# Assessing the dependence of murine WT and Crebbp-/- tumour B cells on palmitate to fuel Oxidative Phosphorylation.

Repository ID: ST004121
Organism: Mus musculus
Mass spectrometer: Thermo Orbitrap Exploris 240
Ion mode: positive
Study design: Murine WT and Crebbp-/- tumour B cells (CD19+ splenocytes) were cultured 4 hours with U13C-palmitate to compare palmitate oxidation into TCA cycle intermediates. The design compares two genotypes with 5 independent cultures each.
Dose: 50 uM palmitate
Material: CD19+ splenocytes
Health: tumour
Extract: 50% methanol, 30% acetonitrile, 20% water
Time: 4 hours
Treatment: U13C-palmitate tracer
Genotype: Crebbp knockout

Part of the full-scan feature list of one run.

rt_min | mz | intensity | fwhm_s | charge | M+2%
0.05 | 100.076 | 5.8e6 | 8 | - | -
0.07 | 202.078 | 1.3e6 | 5 | - | -
0.10 | 214.091 | 1.2e6 | 5 | - | -
0.11 | 85.076 | 1.6e6 | 3 | - | -
0.11 | 112.087 | 1.3e6 | 6 | - | -
0.16 | 100.076 | 5.3e6 | 7 | - | -
0.16 | 202.078 | 1.3e6 | 6 | - | -
0.19 | 161.107 | 2.4e6 | 10 | - | -
0.23 | 214.091 | 1.3e6 | 10 | - | -
0.24 | 202.078 | 1.3e6 | 4 | - | -
0.29 | 100.076 | 5.3e6 | 6 | - | -
0.30 | 202.078 | 1.3e6 | 6 | - | -
0.32 | 214.091 | 1.2e6 | 6 | - | -
0.35 | 161.107 | 2.3e6 | 6 | - | -
0.43 | 100.076 | 5.2e6 | 6 | - | -
0.45 | 161.107 | 2.3e6 | 7 | - | -
0.45 | 112.087 | 1.3e6 | 4 | - | -
0.46 | 202.078 | 1.3e6 | 7 | - | -
0.54 | 104.071 | 2.3e6 | 17 | - | -
0.56 | 161.107 | 2.3e6 | 6 | - | -
0.56 | 214.091 | 1.3e6 | 12 | - | -
0.61 | 234.077 | 3.7e6 | 25 | - | -
0.61 | 214.091 | 1.7e6 | 7 | - | -
0.61 | 112.087 | 1.6e6 | 11 | - | -
0.67 | 161.107 | 2.3e6 | 7 | - | -
0.72 | 100.076 | 5.5e6 | 14 | - | -
0.72 | 104.071 | 2.3e6 | 15 | - | -
0.88 | 214.091 | 1.4e6 | 13 | - | -
0.91 | 234.077 | 3.5e6 | 9 | - | -
1.01 | 104.071 | 2.4e6 | 8 | - | -
1.02 | 234.077 | 3.6e6 | 9 | - | -
1.02 | 202.078 | 1.4e6 | 37 | - | -
1.04 | 161.107 | 2.4e6 | 12 | - | -
1.07 | 112.087 | 1.3e6 | 37 | - | -
1.14 | 100.076 | 5.6e6 | 7 | - | -
1.14 | 104.071 | 2.8e6 | 16 | - | -
1.15 | 212.095 | 5.6e7 | 23 | - | -
1.15 | 171.113 | 4.7e6 | 9 | - | -
1.15 | 214.091 | 2.6e6 | 16 | 1 | -
1.17 | 194.085 | 1.7e6 | 13 | - | -
1.18 | 766.560 | 3.7e6 | 6 | 1 | -
1.20 | 836.544 | 9.6e6 | 6 | 1 | 22
1.20 | 788.544 | 4.0e6 | 6 | 1 | -
1.20 | 812.544 | 2.7e6 | 7 | 1 | -
1.20 | 840.576 | 1.8e6 | 6 | 1 | 17
1.20 | 876.560 | 1.7e6 | 8 | 1 | -
1.20 | 808.514 | 1.4e6 | 7 | 1 | -
1.20 | 762.528 | 1.4e6 | 7 | 1 | 25
1.23 | 776.560 | 3.2e6 | 16 | 1 | -
1.24 | 654.332 | 2.2e7 | 11 | 1 | 8
1.24 | 638.337 | 1.4e7 | 11 | 1 | 7
1.24 | 748.528 | 8.4e6 | 16 | 1 | -
1.24 | 764.523 | 6.5e6 | 16 | 1 | -
1.24 | 792.555 | 4.7e6 | 17 | 1 | -
1.24 | 621.311 | 2.9e6 | 10 | 1 | -
1.24 | 84.286 | 2.7e6 | 3 | - | -
1.24 | 774.544 | 2.3e6 | 14 | 1 | -
1.24 | 724.528 | 2.3e6 | 17 | 1 | -
1.24 | 716.523 | 2.1e6 | 16 | 1 | -
1.24 | 84.397 | 1.3e6 | 4 | - | -
1.26 | 768.555 | 6.6e6 | 19 | 1 | -
1.26 | 750.545 | 4.6e6 | 17 | 1 | -
1.26 | 548.301 | 4.0e6 | 15 | 1 | -
1.26 | 790.539 | 3.5e6 | 16 | 1 | -
1.26 | 766.540 | 3.3e6 | 16 | 1 | -
1.26 | 637.306 | 2.1e6 | 12 | 1 | -
1.26 | 754.576 | 2.1e6 | 20 | 1 | 33
1.26 | 531.274 | 2.0e6 | 16 | - | -
1.26 | 830.570 | 2.0e6 | 15 | 1 | -
1.26 | 778.576 | 1.8e6 | 16 | 1 | 57
1.27 | 832.586 | 5.9e6 | 16 | 1 | -
1.27 | 822.623 | 3.8e6 | 15 | 1 | -
1.27 | 740.523 | 3.7e6 | 16 | 1 | -
1.27 | 384.772 | 2.0e6 | 13 | 2 | -
1.27 | 718.540 | 1.9e6 | 19 | - | -
1.27 | 256.850 | 1.6e6 | 9 | 3 | -
1.29 | 782.570 | 5.4e7 | 16 | 1 | -
1.29 | 808.586 | 3.1e7 | 15 | 1 | -
1.29 | 794.607 | 1.2e7 | 17 | 1 | -
1.29 | 834.602 | 7.2e6 | 15 | 1 | -
1.29 | 818.607 | 6.7e6 | 15 | 1 | -
1.29 | 792.591 | 6.2e6 | 16 | 1 | -
1.29 | 752.560 | 3.9e6 | 17 | 1 | -
1.29 | 824.639 | 3.7e6 | 16 | - | -
1.29 | 744.556 | 2.8e6 | 20 | - | -
1.29 | 86.952 | 2.7e6 | 16 | - | -
1.29 | 89.843 | 1.5e6 | 15 | - | -
1.29 | 87.064 | 1.3e6 | 16 | - | -
1.30 | 806.570 | 2.0e7 | 15 | 1 | -
1.30 | 798.623 | 1.4e7 | 16 | 1 | 24
1.30 | 100.076 | 5.1e6 | 6 | - | -
1.30 | 780.556 | 4.2e6 | 15 | 1 | -
1.30 | 826.655 | 3.8e6 | 17 | 1 | 90
1.30 | 202.078 | 3.8e6 | 23 | 1 | -
1.30 | 731.542 | 1.8e6 | 14 | - | -
1.30 | 780.593 | 1.5e6 | 17 | - | -
1.30 | 726.545 | 1.2e6 | 17 | - | -
1.32 | 758.570 | 8.1e7 | 16 | 1 | -
1.32 | 784.586 | 4.2e7 | 16 | - | -
1.32 | 732.554 | 3.7e7 | 17 | - | -
1.32 | 810.602 | 2.4e7 | 17 | 1 | 22
1.32 | 768.591 | 8.7e6 | 16 | 1 | -
1.32 | 748.609 | 7.7e6 | 18 | 1 | -
1.32 | 756.555 | 6.4e6 | 15 | 1 | -
1.32 | 84.510 | 4.8e6 | 8 | 1 | -
1.32 | 84.286 | 4.0e6 | 9 | - | -
1.32 | 836.617 | 3.7e6 | 18 | 1 | -
1.32 | 746.570 | 2.8e6 | 16 | 1 | 9
1.32 | 87.176 | 2.1e6 | 16 | - | -
1.32 | 742.540 | 2.0e6 | 16 | - | -
1.32 | 84.397 | 1.8e6 | 7 | - | -
1.32 | 81.395 | 1.8e6 | 7 | - | -
1.32 | 792.693 | 1.5e6 | 17 | - | -
1.32 | 804.554 | 1.4e6 | 13 | - | -
1.33 | 762.592 | 1.2e7 | 18 | - | -
1.33 | 774.623 | 7.3e6 | 16 | - | -
1.33 | 391.284 | 2.9e6 | 16 | - | -
1.33 | 745.559 | 1.5e6 | 19 | - | -
1.33 | 720.590 | 1.3e6 | 16 | 1 | -
1.35 | 770.606 | 4.1e6 | 17 | 1 | -
1.35 | 730.539 | 3.7e6 | 15 | - | -
1.37 | 786.601 | 3.7e7 | 18 | 1 | 14
1.37 | 785.589 | 2.0e7 | 17 | - | -
1.37 | 776.640 | 1.3e7 | 18 | 1 | -
1.37 | 744.591 | 7.2e6 | 17 | 1 | -
1.37 | 764.661 | 4.3e6 | 16 | - | -
1.37 | 718.575 | 4.2e6 | 16 | 1 | -
1.37 | 84.621 | 2.3e6 | 18 | 1 | -
1.37 | 87.400 | 1.9e6 | 18 | - | -
1.37 | 838.633 | 1.8e6 | 19 | 1 | -
1.37 | 704.524 | 1.4e6 | 12 | - | -
1.37 | 763.659 | 1.4e6 | 16 | - | -
1.37 | 719.629 | 1.2e6 | 17 | - | -
1.38 | 760.585 | 1.0e8 | 18 | 1 | -
1.38 | 746.607 | 2.4e7 | 19 | 1 | -
1.38 | 733.558 | 1.6e7 | 17 | - | -
1.38 | 734.571 | 1.5e7 | 17 | 1 | 12
1.38 | 766.677 | 8.7e6 | 18 | 1 | 4
1.38 | 750.624 | 6.7e6 | 17 | 1 | 9
1.38 | 706.539 | 6.5e6 | 16 | 1 | 12
1.38 | 772.623 | 3.8e6 | 17 | 1 | -
1.38 | 797.623 | 2.9e6 | 18 | - | -
1.38 | 775.630 | 2.2e6 | 16 | - | -
1.38 | 735.683 | 2.0e6 | 15 | - | -
1.38 | 390.322 | 1.7e6 | 11 | - | -
1.38 | 825.642 | 1.6e6 | 15 | - | -
1.38 | 736.640 | 1.6e6 | 17 | 1 | -
1.38 | 720.555 | 1.2e6 | 14 | 1 | -
1.38 | 796.585 | 1.2e6 | 18 | - | -
1.38 | 722.593 | 1.2e6 | 16 | - | -
1.38 | 770.501 | 1.2e6 | 11 | - | -
1.40 | 432.238 | 6.4e7 | 13 | 1 | 5
1.40 | 415.212 | 6.0e7 | 13 | 1 | 4
1.40 | 811.669 | 3.0e6 | 18 | 1 | 8
1.40 | 763.595 | 2.7e6 | 18 | - | -
1.40 | 794.699 | 1.9e6 | 18 | 1 | -
1.40 | 281.138 | 1.9e6 | 15 | 1 | -
1.40 | 279.159 | 1.4e6 | 14 | - | -
1.40 | 762.660 | 1.3e6 | 16 | - | -
1.40 | 814.633 | 1.2e6 | 20 | - | -
1.40 | 82.956 | 1.2e6 | 8 | - | -
1.40 | 772.587 | 1.2e6 | 18 | - | -
1.41 | 686.574 | 1.7e7 | 16 | 1 | 11
1.41 | 714.606 | 1.5e7 | 16 | 1 | 12
1.41 | 703.575 | 1.0e7 | 16 | 1 | -
1.41 | 685.578 | 4.4e6 | 16 | - | -
1.41 | 713.609 | 4.0e6 | 16 | - | -
1.41 | 765.675 | 2.3e6 | 17 | - | -
1.41 | 778.646 | 2.0e6 | 17 | - | -
1.41 | 422.348 | 1.6e6 | 15 | 1 | -
1.43 | 742.637 | 3.6e6 | 18 | 1 | -
1.43 | 813.685 | 2.5e6 | 21 | 1 | 23
1.50 | 524.371 | 2.4e7 | 11 | 1 | 5
1.50 | 400.342 | 5.5e6 | 9 | 1 | 3
1.50 | 522.356 | 3.0e6 | 10 | 1 | -
1.50 | 510.356 | 1.8e6 | 11 | 1 | -
1.50 | 416.396 | 1.7e6 | 8 | - | -
1.52 | 496.340 | 3.7e7 | 9 | 1 | 4
1.52 | 100.076 | 5.8e6 | 30 | - | -
1.53 | 179.128 | 1.2e6 | 5 | - | -
1.55 | 482.361 | 1.2e6 | 8 | 1 | -
1.56 | 239.139 | 2.5e6 | 5 | 1 | -
1.56 | 185.128 | 1.7e6 | 39 | - | -
1.56 | 165.112 | 1.3e6 | 4 | - | -
1.56 | 343.296 | 1.3e6 | 5 | - | -
1.58 | 114.091 | 3.6e6 | 11 | 1 | -
1.58 | 195.123 | 1.2e6 | 3 | - | -
1.61 | 171.113 | 1.5e7 | 15 | 1 | -
1.64 | 220.118 | 1.2e6 | 7 | - | -
1.66 | 190.107 | 1.5e6 | 13 | 1 | -
1.66 | 186.124 | 1.3e6 | 18 | - | -
1.67 | 212.095 | 1.4e8 | 21 | 1 | 5
1.67 | 104.071 | 8.3e6 | 13 | - | -
1.67 | 194.085 | 3.5e6 | 19 | 1 | -
1.67 | 194.118 | 2.9e6 | 21 | - | -
1.69 | 118.086 | 1.3e6 | 15 | - | -
1.70 | 112.087 | 2.6e6 | 12 | - | -
1.72 | 95.061 | 1.7e6 | 11 | 1 | -
1.73 | 185.097 | 1.3e6 | 16 | - | -
1.75 | 234.077 | 8.6e6 | 16 | - | -
1.76 | 369.352 | 2.8e6 | 15 | - | -
1.76 | 423.183 | 2.7e6 | 27 | 1 | 10
1.81 | 104.071 | 6.6e6 | 6 | - | -
1.81 | 445.165 | 2.5e6 | 17 | 1 | 9
1.86 | 95.061 | 1.2e6 | 19 | - | -
1.89 | 104.071 | 5.3e6 | 10 | - | -
1.92 | 496.340 | 2.5e6 | 5 | 1 | 3
1.93 | 100.076 | 5.2e6 | 6 | - | -
1.98 | 100.076 | 5.1e6 | 6 | - | -
2.03 | 123.055 | 1.2e6 | 19 | 1 | -
2.34 | 161.107 | 2.3e6 | 5 | - | -
2.41 | 161.107 | 4.4e6 | 5 | - | -
2.41 | 122.097 | 2.9e6 | 7 | - | -
2.41 | 164.143 | 1.4e6 | 12 | - | -
2.41 | 150.128 | 1.3e6 | 8 | - | -
2.49 | 103.087 | 1.2e6 | 6 | - | -
2.50 | 85.076 | 4.1e6 | 5 | 1 | -
2.50 | 98.071 | 2.1e6 | 12 | 1 | 7
2.57 | 703.575 | 2.8e6 | 14 | 1 | 8
2.57 | 150.128 | 1.8e6 | 12 | 1 | -
2.57 | 400.244 | 1.6e6 | 44 | 1 | -
2.57 | 124.087 | 1.3e6 | 10 | - | -
2.58 | 161.107 | 1.4e7 | 10 | 1 | -
2.58 | 147.092 | 7.7e6 | 9 | 1 | -
2.58 | 175.123 | 5.2e6 | 11 | 1 | -
2.58 | 136.112 | 2.1e6 | 17 | 1 | -
2.60 | 100.076 | 6.6e6 | 23 | - | -
2.60 | 122.097 | 4.4e6 | 12 | 1 | 1
2.60 | 108.081 | 2.1e6 | 11 | - | -
2.60 | 164.143 | 1.8e6 | 12 | 1 | -
2.61 | 496.340 | 3.9e7 | 4 | 1 | 5
2.61 | 524.371 | 2.3e7 | 4 | 1 | 5
2.61 | 400.342 | 2.9e6 | 5 | 1 | -
2.61 | 522.356 | 2.8e6 | 4 | 1 | -
2.61 | 510.356 | 1.9e6 | 4 | 1 | -
2.61 | 118.086 | 1.9e6 | 48 | - | -
2.61 | 482.361 | 1.9e6 | 3 | 1 | -
2.61 | 302.305 | 1.8e6 | 4 | 1 | -
2.61 | 151.097 | 1.7e6 | 4 | - | -
2.61 | 482.324 | 1.6e6 | 4 | 1 | -
2.63 | 123.055 | 1.6e7 | 4 | 1 | -
2.63 | 298.097 | 1.1e7 | 3 | 1 | 4
2.63 | 326.378 | 8.8e6 | 5 | 1 | -
2.63 | 185.097 | 8.5e6 | 3 | - | -
2.63 | 239.139 | 5.3e6 | 5 | 1 | 2
2.63 | 228.123 | 2.9e6 | 4 | - | -
2.63 | 96.045 | 2.1e6 | 3 | - | -
2.63 | 188.092 | 1.8e6 | 4 | - | -
2.63 | 110.065 | 1.8e6 | 3 | - | -
2.63 | 260.186 | 1.2e6 | 3 | - | -
2.63 | 187.108 | 1.2e6 | 4 | - | -
2.63 | 139.050 | 1.2e6 | 4 | - | -
2.69 | 332.331 | 1.4e6 | 14 | 1 | 4
2.71 | 170.081 | 1.6e6 | 6 | 1 | -
2.72 | 104.071 | 3.4e6 | 6 | - | -
2.77 | 234.077 | 2.8e6 | 9 | - | -
2.77 | 112.087 | 1.7e6 | 26 | - | -
2.77 | 95.061 | 1.2e6 | 26 | - | -
2.81 | 104.071 | 3.4e6 | 11 | - | -
2.83 | 214.091 | 1.7e6 | 16 | - | -
2.86 | 85.076 | 1.3e6 | 5 | - | -
2.88 | 304.300 | 3.2e6 | 20 | 1 | 2
2.89 | 234.077 | 3.1e6 | 8 | - | -
2.96 | 220.118 | 1.6e6 | 10 | 1 | -
2.97 | 104.071 | 3.4e6 | 7 | - | -
2.99 | 100.076 | 5.3e6 | 7 | - | -
2.99 | 161.107 | 2.4e6 | 7 | - | -
3.03 | 204.123 | 1.3e6 | 12 | - | -
3.11 | 268.104 | 1.2e6 | 10 | 1 | -
3.13 | 104.071 | 3.5e6 | 6 | - | -
3.14 | 100.076 | 5.7e6 | 11 | - | -
3.22 | 85.076 | 1.5e6 | 3 | - | -
3.24 | 112.087 | 1.2e6 | 10 | - | -
3.25 | 234.077 | 2.5e6 | 7 | - | -
3.27 | 100.076 | 5.5e6 | 4 | - | -
3.30 | 104.071 | 3.3e6 | 13 | - | -
3.30 | 234.077 | 2.5e6 | 20 | - | -
3.35 | 161.107 | 2.5e6 | 33 | - | -
3.38 | 100.076 | 5.8e6 | 8 | - | -
3.38 | 85.076 | 1.8e6 | 6 | - | -
3.41 | 104.071 | 3.5e6 | 9 | - | -
3.46 | 100.076 | 5.7e6 | 9 | - | -
3.46 | 171.113 | 3.9e6 | 53 | - | -
3.50 | 104.071 | 3.5e6 | 14 | - | -
3.52 | 218.139 | 2.4e6 | 13 | - | -
3.60 | 202.078 | 1.4e6 | 37 | - | -
3.61 | 212.095 | 4.0e7 | 63 | - | -
3.61 | 204.123 | 5.2e6 | 28 | - | -
3.61 | 214.091 | 1.8e6 | 47 | - | -
3.64 | 166.086 | 6.5e6 | 11 | 1 | 1
3.70 | 104.071 | 3.3e6 | 6 | - | -
3.75 | 100.076 | 5.9e6 | 12 | - | -
3.77 | 104.071 | 3.3e6 | 7 | - | -
3.81 | 161.107 | 2.6e6 | 14 | - | -
3.83 | 171.113 | 3.4e6 | 5 | - | -
3.83 | 85.076 | 1.8e6 | 4 | - | -
3.88 | 161.107 | 2.5e6 | 9 | - | -
3.89 | 104.071 | 3.5e6 | 7 | - | -
3.92 | 214.091 | 1.7e6 | 9 | - | -
3.94 | 100.076 | 5.9e6 | 11 | - | -
3.97 | 204.123 | 6.5e6 | 9 | - | -
4.00 | 112.087 | 1.3e6 | 41 | - | -
4.02 | 239.106 | 2.1e7 | 16 | 1 | 5
4.02 | 477.205 | 1.9e6 | 11 | 1 | 8
4.02 | 261.088 | 1.8e6 | 19 | 1 | -
4.02 | 214.091 | 1.7e6 | 5 | - | -
4.02 | 342.169 | 1.5e6 | 17 | 1 | -
4.03 | 450.194 | 5.0e6 | 16 | 1 | 9
4.05 | 204.123 | 9.5e6 | 5 | - | -
4.06 | 112.087 | 1.4e6 | 18 | - | -
4.11 | 214.091 | 1.6e6 | 6 | 1 | -
4.19 | 132.102 | 6.2e6 | 7 | - | -
4.20 | 171.113 | 3.9e6 | 36 | - | -
4.22 | 118.086 | 3.3e6 | 7 | - | -
4.23 | 132.102 | 9.5e6 | 3 | - | -
4.25 | 161.107 | 2.6e6 | 18 | - | -
4.25 | 86.097 | 1.5e6 | 4 | - | -
4.26 | 214.091 | 1.9e6 | 9 | 1 | -
4.30 | 204.123 | 2.1e7 | 14 | - | -
4.30 | 132.102 | 1.1e7 | 11 | - | -
4.30 | 234.077 | 2.3e6 | 39 | - | -
4.31 | 85.076 | 1.2e6 | 4 | - | -
4.33 | 118.086 | 9.5e6 | 8 | - | -
4.33 | 100.076 | 5.5e6 | 4 | - | -
4.37 | 112.087 | 1.3e6 | 4 | - | -
4.42 | 112.087 | 1.4e6 | 7 | - | -
4.42 | 85.076 | 1.2e6 | 4 | - | -
4.43 | 161.107 | 2.6e6 | 12 | - | -
4.47 | 118.086 | 1.6e7 | 8 | 1 | -
4.47 | 205.126 | 6.2e6 | 8 | - | -
4.51 | 103.087 | 3.7e6 | 3 | - | -
4.53 | 204.123 | 7.2e7 | 16 | 1 | 28
4.53 | 171.113 | 3.7e6 | 10 | - | -
4.53 | 202.078 | 1.6e6 | 82 | - | -
4.54 | 104.071 | 3.6e6 | 10 | - | -
4.56 | 118.086 | 2.8e7 | 4 | - | -
4.64 | 118.086 | 5.0e7 | 7 | 1 | -
4.68 | 118.086 | 5.4e7 | 5 | 1 | -
4.68 | 104.071 | 2.9e6 | 4 | - | -
4.70 | 132.102 | 1.1e7 | 9 | 1 | 1
4.70 | 100.076 | 5.8e6 | 9 | - | -
4.70 | 161.107 | 2.6e6 | 9 | - | -
4.72 | 86.097 | 2.2e6 | 10 | 1 | -
4.73 | 118.086 | 4.6e7 | 3 | 1 | -
4.73 | 104.071 | 3.2e6 | 5 | - | -
4.78 | 118.086 | 3.8e7 | 6 | - | -
4.78 | 100.076 | 6.0e6 | 8 | - | -
4.79 | 161.107 | 2.4e6 | 13 | - | -
4.82 | 124.087 | 1.3e6 | 7 | - | -
4.86 | 171.113 | 4.3e6 | 13 | - | -
4.87 | 234.077 | 2.4e6 | 38 | - | -
4.87 | 214.091 | 2.1e6 | 38 | - | -
4.92 | 150.058 | 4.6e6 | 12 | 1 | 5
5.00 | 104.071 | 3.9e6 | 6 | - | -
5.00 | 214.091 | 1.8e6 | 5 | - | -
5.01 | 171.113 | 4.1e6 | 9 | - | -
5.01 | 234.077 | 2.3e6 | 5 | - | -
5.03 | 248.149 | 3.7e6 | 16 | 1 | 21
5.03 | 252.163 | 2.3e6 | 16 | 1 | -
5.06 | 161.107 | 2.2e6 | 5 | - | -
5.07 | 234.077 | 2.4e6 | 5 | - | -
5.07 | 214.091 | 1.7e6 | 5 | - | -
5.11 | 205.097 | 1.7e6 | 5 | - | -
5.18 | 100.076 | 5.6e6 | 33 | - | -
5.18 | 234.077 | 2.6e6 | 6 | - | -
5.20 | 205.097 | 2.9e6 | 9 | 1 | -
5.20 | 188.071 | 2.1e6 | 13 | 1 | -
5.21 | 104.071 | 4.5e6 | 6 | - | -
5.29 | 85.076 | 2.2e6 | 4 | - | -
5.29 | 103.087 | 1.5e6 | 3 | - | -
5.32 | 161.107 | 2.0e6 | 11 | - | -
5.37 | 104.071 | 4.7e6 | 7 | - | -
5.39 | 100.076 | 5.4e6 | 4 | - | -
5.39 | 234.077 | 2.9e6 | 15 | - | -
5.39 | 214.091 | 2.1e6 | 21 | - | -
5.46 | 104.071 | 5.3e6 | 10 | 1 | -
5.51 | 161.107 | 1.8e6 | 5 | - | -
5.54 | 104.071 | 5.4e6 | 10 | - | -
5.54 | 214.091 | 2.2e6 | 7 | - | -
5.54 | 95.061 | 1.2e6 | 4 | - | -
5.57 | 126.137 | 5.5e6 | 6 | - | -
5.57 | 423.183 | 2.2e6 | 201 | - | -
5.59 | 234.077 | 2.9e6 | 4 | - | -
5.59 | 80.131 | 1.3e6 | 6 | - | -
5.61 | 161.107 | 1.7e6 | 4 | - | -
5.64 | 100.076 | 5.6e6 | 7 | - | -
5.67 | 80.131 | 4.0e6 | 5 | - | -
5.68 | 126.137 | 3.8e7 | 7 | - | -
5.68 | 118.086 | 3.4e6 | 8 | 1 | -
5.70 | 95.061 | 1.4e6 | 10 | - | -
5.71 | 171.113 | 5.7e6 | 38 | 1 | -
5.73 | 104.071 | 4.6e6 | 10 | - | -
5.73 | 118.086 | 4.6e6 | 8 | 1 | -
5.73 | 234.077 | 3.1e6 | 29 | - | -
5.76 | 116.071 | 2.5e6 | 5 | - | -
5.76 | 161.107 | 1.7e6 | 14 | - | -
5.78 | 125.130 | 1.4e6 | 8 | 1 | 12
5.79 | 212.095 | 8.1e7 | 37 | - | -
5.79 | 126.137 | 5.3e7 | 11 | 1 | 1
5.79 | 80.131 | 1.1e7 | 6 | 1 | -
